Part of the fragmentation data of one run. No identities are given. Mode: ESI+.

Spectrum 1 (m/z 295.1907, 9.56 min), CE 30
58.3376 100
57.6113 89
90.7941 84
141.4868 83
159.1444 81
222.9691 79
223.7332 77
141.3455 71

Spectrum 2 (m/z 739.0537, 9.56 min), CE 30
597.4911 100
112.1361 38
276.1504 38
101.8816 35
560.0037 32
531.7687 32

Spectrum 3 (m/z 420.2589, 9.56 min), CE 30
50.8810 100
379.3333 96
109.8286 92
69.4395 91
56.1928 91
60.7517 89
50.1473 89
52.3847 85
55.4836 81

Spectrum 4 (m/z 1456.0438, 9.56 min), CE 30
184.0732 100
806.5718 10
199.7783 5
704.5640 4

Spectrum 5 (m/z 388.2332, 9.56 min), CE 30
65.4725 100
85.1835 97
216.7493 96
62.1754 91
145.0999 91
191.7483 88
53.3447 83

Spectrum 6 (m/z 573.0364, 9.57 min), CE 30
216.6068 100
61.7913 92
71.3567 88
84.9253 88
130.9932 86
158.9104 84
81.7247 84
75.8112 75

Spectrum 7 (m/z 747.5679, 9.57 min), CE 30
184.0733 100
185.0773 32
186.0784 17
86.0966 7
540.6811 7

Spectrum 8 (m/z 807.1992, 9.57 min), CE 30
184.0733 100
185.0765 4
86.0963 3
124.9996 2

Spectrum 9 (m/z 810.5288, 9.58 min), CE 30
184.0732 100
185.0766 41
186.0777 37
86.0963 7
187.0811 5
124.9999 4
87.0995 2
185.0986 1

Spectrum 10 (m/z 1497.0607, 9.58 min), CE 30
184.0731 100
185.0773 21
186.0780 9
691.9192 7
808.5743 6
461.8276 6
399.2787 6
812.5130 5
707.1138 5

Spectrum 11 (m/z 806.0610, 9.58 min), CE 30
184.0733 100
86.0963 3
124.9996 1

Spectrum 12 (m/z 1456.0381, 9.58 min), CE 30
184.0733 100
185.0765 11
806.5794 6
188.9792 4
152.9385 4
1173.8433 4

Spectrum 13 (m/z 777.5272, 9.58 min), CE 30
636.5094 100
595.4766 75
222.5343 54
172.6561 46
309.8501 46
345.5984 44

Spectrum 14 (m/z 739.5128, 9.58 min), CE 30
598.4949 100
102.9820 68

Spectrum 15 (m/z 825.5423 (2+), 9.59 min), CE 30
184.0732 100
524.3143 33
504.3473 26
505.3528 12
1110.7469 12
199.2064 10
167.2325 10

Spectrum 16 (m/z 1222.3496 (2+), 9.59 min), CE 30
184.0732 100
645.4884 15
646.4890 14
2035.2795 14
828.5438 13
2062.0806 12
647.4923 12

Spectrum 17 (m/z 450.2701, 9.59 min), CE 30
308.2905 100
59.5665 91
428.4447 91
337.0822 90
61.4784 88
69.8328 85
135.5645 85
56.8570 81
73.4594 80

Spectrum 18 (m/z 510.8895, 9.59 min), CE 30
89.9189 100
94.0314 96
119.0170 94
70.9872 93

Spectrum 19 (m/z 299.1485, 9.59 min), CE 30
234.9793 100
101.1014 93
98.9288 85
245.9775 79
68.9314 78

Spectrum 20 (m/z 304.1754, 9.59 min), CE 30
236.3537 100
234.0557 96
180.0622 91
60.0110 88
51.0915 81
90.2166 80

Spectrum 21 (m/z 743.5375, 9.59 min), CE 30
184.0733 100
86.0964 3
124.9996 1
574.4903 1

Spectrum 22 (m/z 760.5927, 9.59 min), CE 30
184.0738 100
341.3047 96
185.0760 75
186.0778 47
601.5167 44
162.9375 39
203.0067 38
348.9077 38
277.7998 37

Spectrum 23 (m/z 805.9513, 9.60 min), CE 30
184.0733 100
86.0962 3
124.9996 1

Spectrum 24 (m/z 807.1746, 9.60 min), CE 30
184.0734 100
185.0766 4
86.0963 3
124.9997 2

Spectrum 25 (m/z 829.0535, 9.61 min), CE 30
645.4850 100
146.9816 69
646.4886 44
769.4774 26
770.4801 12
623.5037 8
339.2896 7
184.0728 4
624.5061 4
487.2210 4
95.0853 2
131.0853 2
467.2524 2
135.1171 2
91.0540 2
109.1009 1
340.2928 1
147.9857 1

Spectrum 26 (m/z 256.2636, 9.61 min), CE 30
256.2633 100
60.9542 22
57.7544 21
188.7621 18
141.7252 18
52.2175 18
111.0434 17

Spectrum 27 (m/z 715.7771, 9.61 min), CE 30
216.1653 100
205.2642 94
138.5784 92
174.7417 90
103.5103 87
236.2984 83

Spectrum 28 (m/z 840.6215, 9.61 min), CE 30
184.0731 100
621.4651 4
312.7501 3

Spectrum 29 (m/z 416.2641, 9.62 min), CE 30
400.7754 100
265.0857 97
98.0469 93
93.9536 80

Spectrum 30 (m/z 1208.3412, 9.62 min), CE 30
184.0732 100
645.4877 18
146.9820 16
769.4813 12
622.4879 7
1130.8347 7
318.7886 6
285.7188 6
387.7542 6

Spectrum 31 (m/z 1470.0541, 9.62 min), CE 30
184.0731 100
782.5713 10
1104.3800 6
491.9273 5

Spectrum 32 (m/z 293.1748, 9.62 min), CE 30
77.0813 100
57.7273 94
131.4429 83

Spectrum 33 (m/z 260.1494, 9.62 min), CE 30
69.4243 100
58.9190 93

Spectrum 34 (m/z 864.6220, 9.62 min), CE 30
184.0732 100
806.5673 6
502.3329 1
273.2747 1
619.5363 1
100.1390 1

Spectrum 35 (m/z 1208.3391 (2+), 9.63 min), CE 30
184.0731 100
645.4918 12
829.5652 12
502.3348 10
646.4907 8
576.1233 8
921.7228 7
440.9974 6

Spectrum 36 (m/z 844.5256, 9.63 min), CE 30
162.9560 100
184.0741 64
785.4426 47
90.0877 28
250.9981 27
497.1239 21

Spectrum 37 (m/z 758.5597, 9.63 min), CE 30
184.0732 100
570.5491 41
185.0771 30
186.0784 22
82.0774 9
386.3258 8
455.8386 7
514.5091 7
157.0422 7

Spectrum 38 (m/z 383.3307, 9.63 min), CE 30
383.3291 100
57.5701 34
344.5245 33
100.2593 29

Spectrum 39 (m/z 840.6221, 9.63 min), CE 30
184.0732 100
185.0776 12
410.8630 5

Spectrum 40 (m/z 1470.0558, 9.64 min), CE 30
184.0730 100
548.1310 8
264.9572 7
639.3203 7

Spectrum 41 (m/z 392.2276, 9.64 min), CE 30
149.0233 100
150.0270 44
71.0855 17
132.9177 11
70.9084 10

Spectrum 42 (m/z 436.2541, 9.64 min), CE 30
76.6694 100
85.6504 97
154.1486 94
310.5025 91
91.9971 91
129.7820 84

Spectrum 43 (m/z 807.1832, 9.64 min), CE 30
184.0733 100
185.0766 5
86.0963 3
124.9996 2

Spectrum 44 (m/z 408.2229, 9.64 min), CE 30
108.6898 100
51.1163 96
64.2426 95
76.2544 86
104.7544 84

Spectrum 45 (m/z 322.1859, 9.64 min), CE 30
50.6336 100
86.2479 97
277.0595 96
235.9372 89

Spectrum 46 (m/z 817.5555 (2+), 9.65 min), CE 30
634.4886 100
817.5502 69
758.4789 59
184.0733 55
633.4892 30
612.5054 25
601.5142 15
757.4810 12
645.4872 12
635.4904 10
611.5106 9
634.6100 8
648.1222 8
1022.0459 7
173.8197 6
846.5486 6

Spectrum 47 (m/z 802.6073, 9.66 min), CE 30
184.0731 100
619.4683 12
744.5589 9
146.9832 6
86.0964 6
446.8126 4
711.2175 4
258.2307 4
256.9749 4
134.0689 3

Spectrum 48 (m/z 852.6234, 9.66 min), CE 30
184.0731 100
184.0525 6
847.7094 4
155.0838 4

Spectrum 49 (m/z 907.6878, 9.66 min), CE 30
184.0735 100
814.9346 58
775.1508 56

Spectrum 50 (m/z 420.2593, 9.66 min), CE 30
75.2337 100
142.3945 97
99.0435 94
101.3065 94
174.6172 89
245.3959 83

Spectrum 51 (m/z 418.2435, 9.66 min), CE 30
90.3819 100
62.1394 91
127.5458 87
128.0000 85
52.6649 79
53.4107 77
343.7309 75

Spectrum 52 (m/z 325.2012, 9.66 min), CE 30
231.5241 100
53.7814 95
119.1387 86
280.0687 84
204.3229 79
307.5315 74
75.1500 72

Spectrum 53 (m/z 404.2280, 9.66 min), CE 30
115.5379 100
398.3525 97
51.6052 92

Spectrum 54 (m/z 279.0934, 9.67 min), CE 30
149.0230 100
279.0934 10
148.0423 4
90.9022 4

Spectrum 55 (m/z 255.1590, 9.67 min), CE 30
127.8831 100
67.8923 96
106.0572 95
109.1001 95
65.0004 91
248.9357 91

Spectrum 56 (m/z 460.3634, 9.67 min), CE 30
159.0661 100
395.3131 78
443.0837 74
196.1705 68

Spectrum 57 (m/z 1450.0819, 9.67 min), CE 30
184.0731 100
744.5574 7
706.5352 6
198.0896 2
185.0769 2
707.5372 1

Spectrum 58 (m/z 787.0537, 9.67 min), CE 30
184.0730 100
185.0764 35
186.0776 32
187.0812 12
86.0964 11
570.5472 7
146.9816 5
382.2777 4
244.0635 4
133.0275 4

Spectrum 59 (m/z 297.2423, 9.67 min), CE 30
59.7282 100
183.5988 99
120.2209 99
56.5876 97
155.4833 93
171.0280 92
56.1696 90

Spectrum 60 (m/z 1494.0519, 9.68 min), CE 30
184.0730 100
166.5603 11
385.1580 10

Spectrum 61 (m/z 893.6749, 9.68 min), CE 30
184.0737 100
696.4414 100
191.8632 86
842.7699 83

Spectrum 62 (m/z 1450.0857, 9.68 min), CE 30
184.0730 100
185.0762 7
745.5576 4
706.5398 4
744.5532 3
707.5431 2
485.1194 1
206.1645 1
152.8167 1
245.1697 1

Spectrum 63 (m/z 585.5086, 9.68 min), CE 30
113.0595 100
67.0548 41
173.0809 36
387.7065 35
432.8084 34

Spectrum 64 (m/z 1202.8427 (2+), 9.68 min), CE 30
184.0736 100
1147.5283 20
278.8145 20
685.2993 17
583.5387 17
658.7576 16
185.4528 16
178.7013 16

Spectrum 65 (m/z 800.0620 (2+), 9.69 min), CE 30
184.0730 100
601.5198 31
185.0770 11
757.4800 11
502.3329 8
429.5190 8
345.4963 7
169.6171 7
152.9682 7

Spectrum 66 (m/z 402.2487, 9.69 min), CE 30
113.1410 100
136.9757 87
57.7690 79
79.8724 71

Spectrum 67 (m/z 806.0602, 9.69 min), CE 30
184.0733 100
86.0962 3
124.9997 2

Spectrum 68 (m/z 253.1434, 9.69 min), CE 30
176.8939 100
117.8897 95
71.0489 82
205.6010 81

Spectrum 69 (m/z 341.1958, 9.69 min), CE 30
228.3182 100
121.8756 96
60.1613 91
50.1201 88
78.8557 79

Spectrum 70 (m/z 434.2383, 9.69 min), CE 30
87.4221 100
158.1393 95

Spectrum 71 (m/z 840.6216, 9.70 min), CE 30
184.0737 100
185.0779 39
518.5942 31
385.0463 25

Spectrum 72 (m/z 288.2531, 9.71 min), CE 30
106.0861 100
88.0756 44
184.9664 42
71.0194 39

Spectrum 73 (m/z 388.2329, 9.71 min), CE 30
88.1126 100
322.0944 82
81.0664 66
57.0620 58

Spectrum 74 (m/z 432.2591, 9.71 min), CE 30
88.1116 100
311.5921 72
121.6575 69
56.5363 68
84.7303 68
55.9937 62
70.3333 60
348.1328 58

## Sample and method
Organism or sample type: Caenorhabditis elegans
MS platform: Thermo Orbitrap ID-X Tribrid
Material: whole worms (day 1 adults)
Time: day 1 adult
Method: positive mode lipidomics, C18
Genotype: wild type
Medium: NGM plates with OP50, 51 mM NaCl
Sample: sample source: C.Elegans tissue
Data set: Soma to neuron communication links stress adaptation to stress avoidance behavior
